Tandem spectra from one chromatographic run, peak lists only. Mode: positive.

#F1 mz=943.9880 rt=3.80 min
1. (943.9934;1000)
2. (847.9045;113)
3. (844.6794;96)
4. (804.8775;147)
5. (804.6671;76)
6. (767.7864;93)
7. (735.8508;83)
8. (608.8814;105)
9. (515.8445;86)
10. (500.3806;179)
11. (458.8902;88)
12. (457.9116;85)
13. (424.8849;156)
14. (402.1272;77)

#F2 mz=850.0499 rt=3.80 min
1. (850.0520;150)
2. (809.0060;343)
3. (807.9963;1000)
4. (761.3438;101)
5. (675.9785;102)
6. (666.0857;145)
7. (656.0006;85)
8. (635.9559;89)
9. (417.7793;101)
10. (361.0122;124)
11. (339.9404;80)
12. (328.9951;114)
13. (328.9576;114)
14. (228.9063;93)

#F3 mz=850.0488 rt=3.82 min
1. (850.0446;479)
2. (814.8280;66)
3. (808.9979;327)
4. (808.0018;1000)
5. (675.9858;235)
6. (578.1573;94)
7. (563.9580;107)
8. (521.9564;68)
9. (487.0595;65)
10. (471.9585;70)
11. (420.0003;66)
12. (298.9115;64)
13. (296.1036;74)
14. (242.8666;74)

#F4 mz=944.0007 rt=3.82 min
1. (943.9874;1000)
2. (922.0046;78)
3. (871.9030;120)
4. (868.0039;75)
5. (833.9124;112)
6. (774.2540;144)
7. (645.0196;97)
8. (630.3586;144)
9. (622.0497;69)
10. (619.9937;123)
11. (611.0945;198)
12. (534.0700;136)
13. (493.4119;144)
14. (444.8835;122)

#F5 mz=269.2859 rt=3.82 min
1. (230.2165;679)
2. (226.9351;679)
3. (220.0486;652)
4. (209.0732;812)
5. (177.0879;616)
6. (165.0885;795)
7. (165.0666;732)
8. (160.0842;911)
9. (155.1035;696)
10. (117.0955;714)
11. (111.1148;741)
12. (102.0126;1000)
13. (83.0892;634)
14. (83.0229;928)

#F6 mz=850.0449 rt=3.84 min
1. (850.0513;327)
2. (809.0092;278)
3. (808.0052;1000)
4. (675.9797;266)
5. (651.0663;155)
6. (563.9579;226)
7. (553.0427;135)
8. (481.1353;135)
9. (443.8302;131)
10. (357.9499;139)
11. (291.0244;131)
12. (232.9274;149)
13. (114.0544;144)
14. (83.0180;126)

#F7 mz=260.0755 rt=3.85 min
1. (260.0758;1000)
2. (258.0796;285)
3. (246.9641;124)
4. (240.0646;134)
5. (236.9504;179)
6. (196.9168;115)
7. (195.0212;296)
8. (188.0233;187)
9. (177.9503;122)
10. (168.0223;175)
11. (167.0157;213)
12. (152.9732;155)
13. (95.0854;242)
14. (75.0826;137)

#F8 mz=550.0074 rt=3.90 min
1. (540.0121;148)
2. (538.5170;148)
3. (538.4818;131)
4. (527.9817;117)
5. (527.4965;326)
6. (526.9903;1000)
7. (525.9876;168)
8. (508.9879;154)
9. (424.9943;157)
10. (414.2198;211)
11. (413.2207;293)
12. (319.9317;127)
13. (207.1031;151)
14. (115.9600;683)

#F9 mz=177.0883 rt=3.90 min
1. (177.0889;1000)
2. (155.9757;52)
3. (148.0592;39)
4. (129.9684;60)

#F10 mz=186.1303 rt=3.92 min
1. (181.9548;126)
2. (181.1255;106)
3. (166.9626;113)
4. (164.1232;108)
5. (163.1156;1000)
6. (149.9412;97)
7. (145.9671;97)
8. (145.9275;141)
9. (145.1022;397)
10. (143.9665;121)
11. (127.1252;100)
12. (127.0925;239)
13. (99.0730;106)
14. (75.0382;97)

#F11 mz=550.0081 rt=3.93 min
1. (538.4966;278)
2. (537.1702;321)
3. (527.5002;1000)
4. (526.9911;855)
5. (483.4804;265)
6. (432.9537;281)
7. (432.9172;278)
8. (395.8449;262)
9. (328.9867;361)
10. (327.0337;321)
11. (325.1243;336)
12. (301.8095;256)
13. (250.9188;253)
14. (115.9565;611)

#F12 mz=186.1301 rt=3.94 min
1. (186.1297;1000)
2. (182.1218;73)
3. (181.1226;291)
4. (167.1351;63)
5. (164.1143;230)
6. (163.9374;86)
7. (163.1153;686)
8. (145.1031;482)
9. (139.9886;67)
10. (128.0962;68)
11. (127.0955;166)
12. (109.0631;53)
13. (107.0509;90)
14. (99.0694;133)

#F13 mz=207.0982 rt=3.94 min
1. (204.1137;555)
2. (191.1265;433)
3. (177.0835;989)
4. (167.9515;467)
5. (163.9888;911)
6. (161.0037;789)
7. (142.0199;1000)
8. (139.9819;878)

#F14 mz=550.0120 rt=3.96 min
1. (550.0164;177)
2. (540.0114;94)
3. (538.5060;338)
4. (537.4982;99)
5. (537.0056;87)
6. (527.4969;451)
7. (526.9927;1000)
8. (525.9933;90)
9. (521.0167;90)
10. (517.9799;153)
11. (513.2556;95)
12. (510.5000;89)
13. (248.9216;94)
14. (115.9585;321)

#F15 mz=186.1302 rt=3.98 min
1. (186.1292;868)
2. (181.1214;64)
3. (167.1008;46)
4. (164.1166;155)
5. (163.9649;53)
6. (163.1139;1000)
7. (145.9580;75)
8. (145.9291;104)
9. (145.1034;348)
10. (144.9182;45)
11. (135.0801;84)
12. (127.1256;45)
13. (127.0889;81)
14. (99.9657;47)

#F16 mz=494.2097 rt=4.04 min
1. (494.2121;1000)
2. (446.9698;129)
3. (443.0738;106)
4. (436.2158;149)
5. (280.9250;127)
6. (265.1014;127)
7. (194.0023;108)
8. (186.0968;173)
9. (177.0877;164)
10. (160.0879;162)
11. (145.1077;134)
12. (144.1002;140)
13. (121.0928;130)
14. (120.0831;279)

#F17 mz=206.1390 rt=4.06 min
1. (206.1420;1000)
2. (189.1321;98)
3. (188.1302;23)
4. (186.9799;62)
5. (177.0932;255)
6. (177.0658;110)

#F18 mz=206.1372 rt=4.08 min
1. (206.1361;1000)
2. (194.0115;143)
3. (188.1087;145)
4. (188.0004;92)
5. (187.1121;131)
6. (186.9549;81)
7. (184.9712;130)
8. (175.1205;143)
9. (172.0261;106)
10. (166.8943;93)
11. (144.1476;86)
12. (128.9519;114)
13. (113.9681;145)
14. (102.0536;90)

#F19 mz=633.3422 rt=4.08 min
1. (617.3222;324)
2. (601.3900;270)
3. (585.3108;287)
4. (571.3099;389)
5. (539.2718;324)
6. (479.2184;275)
7. (440.8618;334)
8. (315.1775;599)
9. (283.1543;592)
10. (239.1210;260)
11. (207.1016;1000)
12. (195.1029;290)
13. (177.0884;775)
14. (163.0714;389)

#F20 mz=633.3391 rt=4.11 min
1. (601.3202;897)
2. (574.1925;340)
3. (507.2492;403)
4. (372.8983;395)
5. (325.2063;435)
6. (315.1842;1000)
7. (284.1480;344)
8. (283.1523;846)
9. (269.1374;474)
10. (253.1389;383)
11. (239.1217;368)
12. (237.9855;391)
13. (195.0962;336)
14. (178.0826;352)

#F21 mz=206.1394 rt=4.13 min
1. (206.1367;1000)
2. (194.9826;138)
3. (183.1486;352)
4. (183.0087;115)
5. (170.1189;136)
6. (165.1400;180)
7. (163.9412;154)
8. (138.1297;542)
9. (135.0410;85)
10. (76.0703;174)

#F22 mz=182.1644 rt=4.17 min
1. (165.1401;45)
2. (159.9683;370)
3. (157.9495;51)
4. (141.9579;1000)
5. (131.9718;47)
6. (97.9693;288)

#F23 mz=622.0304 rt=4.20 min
1. (622.0318;1000)
2. (558.0168;55)
3. (540.0079;134)
4. (441.9189;31)
5. (391.9759;39)
6. (352.0161;32)
7. (349.9616;52)
8. (331.9520;54)
9. (311.9515;49)
10. (296.9316;37)
11. (269.9452;34)
12. (252.9393;31)
13. (212.9165;40)
14. (204.9683;35)

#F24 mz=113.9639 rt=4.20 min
1. (113.9641;1000)
2. (90.9108;100)
3. (86.0599;119)

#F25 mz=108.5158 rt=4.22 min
1. (99.9485;113)
2. (98.5126;1000)
3. (97.5138;350)
4. (90.9478;119)
5. (89.5064;147)
6. (87.0051;214)

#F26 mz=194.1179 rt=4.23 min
1. (194.1208;1000)
2. (191.9874;195)
3. (181.9916;325)
4. (170.9367;215)
5. (152.9206;345)
6. (151.9757;350)
7. (135.0485;687)

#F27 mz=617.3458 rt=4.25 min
1. (586.3153;193)
2. (585.3214;1000)
3. (360.2012;135)
4. (359.2034;479)
5. (329.1911;113)
6. (285.1561;83)
7. (283.1551;365)
8. (271.1468;258)
9. (208.0997;82)
10. (207.0982;851)
11. (196.1009;188)
12. (195.0983;602)
13. (177.0871;438)
14. (165.0884;203)

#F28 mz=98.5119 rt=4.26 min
1. (90.0053;304)
2. (87.0047;1000)
3. (77.9925;244)

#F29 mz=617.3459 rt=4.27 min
1. (607.5704;189)
2. (585.3206;994)
3. (535.6929;193)
4. (523.0370;188)
5. (464.9138;223)
6. (359.2101;326)
7. (283.1496;1000)
8. (271.1572;203)
9. (207.1002;348)
10. (195.1009;289)
11. (177.0881;350)
12. (165.0836;400)
13. (163.0734;195)
14. (115.9568;188)

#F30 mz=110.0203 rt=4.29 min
1. (110.0196;737)
2. (99.9466;213)
3. (99.0131;1000)
4. (98.0171;126)
5. (96.0382;73)
6. (96.0102;115)
7. (89.0086;161)
8. (87.0054;990)
9. (77.9986;354)

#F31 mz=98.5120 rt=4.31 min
1. (98.5126;1000)
2. (90.6978;50)
3. (90.0168;40)
4. (89.5061;510)
5. (87.0053;625)

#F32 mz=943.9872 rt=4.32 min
1. (944.0002;1000)
2. (922.0694;80)
3. (904.9632;119)
4. (901.2813;106)
5. (896.5665;96)
6. (644.0524;136)
7. (632.8625;119)
8. (607.7773;119)
9. (562.8749;80)
10. (480.1077;86)
11. (435.9984;106)
12. (422.6996;106)
13. (347.9564;76)
14. (300.7268;93)

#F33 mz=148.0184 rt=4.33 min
1. (148.0190;174)
2. (130.0090;1000)
3. (124.0142;233)
4. (123.9639;591)
5. (107.9941;123)

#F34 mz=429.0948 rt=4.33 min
1. (429.0970;1000)
2. (414.9912;40)
3. (367.0812;125)
4. (262.0775;51)
5. (244.0659;45)
6. (226.0518;87)
7. (211.0520;42)
8. (187.0289;42)
9. (185.0209;41)
10. (184.0415;73)
11. (168.0262;74)
12. (167.0152;316)
13. (166.0294;39)
14. (155.0170;49)

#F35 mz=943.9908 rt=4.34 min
1. (943.9891;1000)
2. (878.4782;241)
3. (812.8878;130)
4. (692.9456;165)
5. (668.2543;130)
6. (664.8304;143)
7. (622.6573;118)
8. (564.7170;148)
9. (514.8784;128)
10. (484.9973;126)
11. (458.7703;133)
12. (398.9900;122)
13. (369.9761;190)
14. (326.0453;139)

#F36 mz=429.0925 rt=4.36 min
1. (429.0952;1000)
2. (398.0919;164)
3. (383.1549;201)
4. (341.1247;155)
5. (327.1519;170)
6. (314.9462;221)
7. (301.0837;190)
8. (255.1146;181)
9. (226.0500;321)
10. (201.8935;210)
11. (167.0141;706)
12. (157.1057;168)
13. (139.0209;161)
14. (107.0863;148)

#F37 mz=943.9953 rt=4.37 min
1. (943.9910;1000)
2. (927.5444;129)
3. (922.0274;137)
4. (886.7521;185)
5. (871.0673;107)
6. (820.6832;144)
7. (584.9451;153)
8. (581.3057;133)
9. (537.5093;131)
10. (537.3607;109)
11. (475.8129;128)
12. (436.4570;102)
13. (429.0199;116)
14. (390.7986;126)

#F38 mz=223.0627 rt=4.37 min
1. (223.0587;494)
2. (210.0191;135)
3. (207.0347;1000)
4. (190.9988;622)
5. (182.9887;432)
6. (174.9493;205)
7. (159.9710;259)
8. (141.9599;382)
9. (138.0015;440)
10. (125.0168;328)
11. (97.9686;205)

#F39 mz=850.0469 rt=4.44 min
1. (850.0396;259)
2. (810.0258;82)
3. (809.0265;152)
4. (808.0895;63)
5. (808.0009;1000)
6. (685.8986;55)
7. (675.9841;152)
8. (617.9346;55)
9. (596.1672;65)
10. (563.9888;60)
11. (543.9819;111)
12. (431.9461;60)
13. (267.1283;70)
14. (256.9622;58)

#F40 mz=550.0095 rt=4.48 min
1. (538.5014;383)
2. (538.0057;90)
3. (527.4880;132)
4. (526.9963;1000)
5. (526.5179;114)
6. (526.4462;86)
7. (449.1110;91)
8. (398.9665;98)
9. (321.9337;119)
10. (321.1963;114)
11. (299.1200;93)
12. (229.9195;93)
13. (149.0035;96)
14. (115.9623;219)

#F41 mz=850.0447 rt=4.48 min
1. (850.0473;431)
2. (834.6633;58)
3. (808.9946;83)
4. (807.9944;1000)
5. (726.8981;70)
6. (675.9715;78)
7. (652.5265;64)
8. (595.3514;51)
9. (431.9615;74)
10. (368.9676;60)
11. (248.9125;68)
12. (226.1024;55)
13. (175.9883;89)
14. (127.0683;66)

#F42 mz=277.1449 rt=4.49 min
1. (277.1433;1000)
2. (259.0840;457)
3. (255.1503;829)
4. (241.1975;427)
5. (222.8997;378)
6. (219.1408;348)
7. (201.0415;939)
8. (171.1412;463)
9. (168.9878;354)
10. (149.0488;311)
11. (148.8914;317)
12. (123.0804;469)
13. (107.0722;646)
14. (105.0687;634)

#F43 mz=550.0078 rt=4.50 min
1. (538.5018;537)
2. (528.9935;183)
3. (527.4885;430)
4. (526.9965;900)
5. (470.9913;192)
6. (365.0060;188)
7. (341.0714;200)
8. (325.9952;287)
9. (244.8796;207)
10. (229.9189;185)
11. (166.9368;257)
12. (156.9859;242)
13. (151.0785;252)
14. (115.9598;1000)

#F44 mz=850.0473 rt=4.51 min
1. (850.0443;586)
2. (812.1489;132)
3. (809.1094;137)
4. (808.9963;604)
5. (808.0081;1000)
6. (798.5966;109)
7. (734.7618;121)
8. (655.9861;107)
9. (637.9573;114)
10. (502.3924;117)
11. (429.7949;138)
12. (405.1286;127)
13. (341.0215;134)
14. (184.0692;158)

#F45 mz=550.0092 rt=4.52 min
1. (538.5007;508)
2. (536.9928;496)
3. (528.5060;358)
4. (527.9967;879)
5. (527.4963;646)
6. (526.9914;1000)
7. (482.4932;513)
8. (376.9615;417)
9. (265.8560;387)
10. (247.9289;621)
11. (225.0033;408)
12. (184.9575;354)
13. (133.9681;492)
14. (115.9630;708)

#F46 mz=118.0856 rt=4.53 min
1. (118.0858;1000)
2. (90.9029;63)

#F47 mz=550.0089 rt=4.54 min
1. (538.9995;185)
2. (538.5002;198)
3. (528.0056;96)
4. (527.4915;375)
5. (526.9930;1000)
6. (509.9910;97)
7. (462.0791;94)
8. (372.2651;106)
9. (366.8899;117)
10. (338.9735;106)
11. (330.0078;110)
12. (319.9349;115)
13. (115.9609;149)
14. (113.9652;119)

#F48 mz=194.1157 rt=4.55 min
1. (194.1171;1000)
2. (190.9643;109)
3. (181.0368;290)
4. (169.9580;224)
5. (167.1081;224)
6. (154.9695;193)
7. (151.0756;201)
8. (135.0406;428)
9. (124.9883;121)
10. (123.1182;213)
11. (84.0801;239)

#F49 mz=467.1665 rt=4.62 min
1. (422.8052;201)
2. (400.0869;227)
3. (393.1441;179)
4. (391.1376;155)
5. (342.1821;160)
6. (287.1397;211)
7. (254.8958;238)
8. (246.0849;219)
9. (245.0798;1000)
10. (239.9170;225)
11. (225.0345;230)
12. (209.0362;195)
13. (177.0880;184)
14. (99.0775;158)

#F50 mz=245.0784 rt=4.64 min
1. (245.0759;1000)
2. (243.0396;32)
3. (241.0975;158)
4. (227.1890;119)
5. (226.8894;149)
6. (180.0118;194)
7. (156.9833;180)

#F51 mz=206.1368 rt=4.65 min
1. (206.1400;1000)
2. (196.9257;193)
3. (188.1207;132)
4. (187.9938;146)
5. (187.1127;174)
6. (187.0292;182)
7. (183.9685;110)
8. (163.0970;26)
9. (149.0968;144)
10. (143.9963;170)
11. (114.9711;89)

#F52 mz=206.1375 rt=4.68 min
1. (206.1406;1000)
2. (188.1275;129)
3. (173.0974;74)
4. (169.9951;72)
5. (166.9640;76)
6. (163.1044;40)
7. (141.1102;86)
8. (131.9720;88)
9. (131.0469;28)
10. (118.9775;86)
11. (117.9354;76)
12. (101.9424;50)

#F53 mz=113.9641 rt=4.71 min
1. (113.9646;1000)
2. (90.9479;71)
3. (89.9331;44)

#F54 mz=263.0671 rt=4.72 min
1. (245.0236;476)
2. (241.0909;381)
3. (238.9762;1000)
4. (233.1631;365)
5. (230.0915;904)
6. (223.0355;436)
7. (221.0891;714)
8. (220.9730;452)
9. (218.1410;492)
10. (181.1711;579)
11. (173.0928;428)
12. (168.0347;357)
13. (161.1154;428)
14. (153.0235;579)

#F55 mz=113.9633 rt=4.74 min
1. (113.9642;1000)
2. (86.0584;103)

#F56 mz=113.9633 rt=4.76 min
1. (113.9641;1000)
2. (90.9474;170)

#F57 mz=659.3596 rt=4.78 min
1. (597.2899;298)
2. (506.3885;357)
3. (429.9721;371)
4. (401.1782;397)
5. (359.2018;555)
6. (345.1925;393)
7. (342.3766;302)
8. (337.1039;265)
9. (321.0230;323)
10. (283.1495;441)
11. (240.1241;316)
12. (239.1402;331)
13. (207.0987;1000)
14. (177.0891;934)

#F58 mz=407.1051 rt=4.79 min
1. (403.9878;199)
2. (402.1810;308)
3. (402.1100;517)
4. (384.0894;1000)
5. (367.2130;199)
6. (366.0473;229)
7. (365.0271;240)
8. (329.1555;305)
9. (301.1403;322)
10. (295.2610;192)
11. (274.9867;202)
12. (256.9504;277)
13. (254.9675;202)
14. (121.0972;339)

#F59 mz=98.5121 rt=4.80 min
1. (96.0072;831)
2. (91.0984;202)
3. (88.9055;169)
4. (87.0055;887)
5. (82.9951;1000)

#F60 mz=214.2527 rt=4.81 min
1. (214.2505;1000)
2. (211.0653;61)
3. (199.1853;67)
4. (195.1398;98)
5. (172.9562;121)
6. (152.1499;74)
7. (133.9334;55)
8. (131.9301;242)
9. (131.0319;77)
10. (109.0930;61)
11. (91.0523;67)
12. (90.9041;62)
13. (84.9588;63)
14. (82.0763;59)

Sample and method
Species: Homo sapiens
Instrument: maXis
Preparation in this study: Saliva extracted with methanol-water (4:1); reverse-phase C18 LC-MS/MS, positive electrospray ionisation, maXis QTOF; features processed with MZmine2 and GNPS.
Method: C18 reverse phase, ESI positive, maXis
Clinical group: severe dental caries
Extract: methanol-water (4:1)
Material: saliva
Dentition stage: Mixed
Dataset: Children Saliva
Keywords: Saliva Childhood Caries Health
MassIVE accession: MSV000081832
